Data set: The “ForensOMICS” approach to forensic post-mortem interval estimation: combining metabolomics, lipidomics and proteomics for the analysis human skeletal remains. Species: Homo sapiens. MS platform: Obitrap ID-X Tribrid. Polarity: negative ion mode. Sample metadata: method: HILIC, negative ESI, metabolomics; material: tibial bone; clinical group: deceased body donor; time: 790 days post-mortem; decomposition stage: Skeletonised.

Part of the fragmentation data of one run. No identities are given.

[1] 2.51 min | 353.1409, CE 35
strong (>30%): 116.9279 353.1414
medium (5-30%): 99.9252 196.0073

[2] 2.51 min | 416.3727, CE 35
strong (>30%): 84.0086 173.4034
medium (5-30%): 66.3895 78.8679 91.8653 108.1928 173.4124 233.5778

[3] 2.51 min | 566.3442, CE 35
strong (>30%): 90.0310 98.9092 145.0124 186.1894 237.0427 258.7542 269.8221 274.8759 281.2480 287.7415 323.0955 422.7904

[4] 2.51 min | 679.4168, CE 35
strong (>30%): 277.1279 679.4167
medium (5-30%): 134.8821 366.1897 415.0972

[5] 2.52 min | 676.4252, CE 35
strong (>30%): 91.0532 128.0181 159.0243 227.8679 233.9729 294.9342 296.3119 316.0288 317.8436 337.4101 378.7419 409.2181 483.5804 605.8326 630.3114

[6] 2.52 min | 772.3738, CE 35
strong (>30%): 100.9330 115.9200 158.9744 462.2847 594.3829 726.4803
medium (5-30%): 86.9670 88.9561 125.9713 166.2039 172.0027 294.9212 503.8119 648.6392 671.2935

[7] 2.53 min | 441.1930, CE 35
strong (>30%): 110.0625 174.9553 441.1925
medium (5-30%): 230.0569 289.7180 372.8904 435.4759

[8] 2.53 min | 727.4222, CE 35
strong (>30%): 83.8656 112.9859 143.1199 143.1541 176.8479 191.1218 237.0839 241.9984 310.0977 335.6702 336.4140 425.7743 568.0988

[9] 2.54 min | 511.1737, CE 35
strong (>30%): 333.0719 465.1688
medium (5-30%): 102.9563 138.8773 141.8595 217.0162 225.9991 238.9309 245.0102 315.0609 374.8439 447.1591

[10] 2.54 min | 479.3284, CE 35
strong (>30%): 479.3281
medium (5-30%): 79.8896 113.0605 125.8518 137.1415 197.1018 256.7725 388.8012 424.4295 433.3301

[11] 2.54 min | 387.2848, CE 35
strong (>30%): 281.2834 341.3046
medium (5-30%): 69.0521 71.9784 260.8718

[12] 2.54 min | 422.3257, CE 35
strong (>30%): 89.0238 244.0088 376.1060
medium (5-30%): 70.1017 109.9017 110.0871 148.9404 228.8211 320.8621
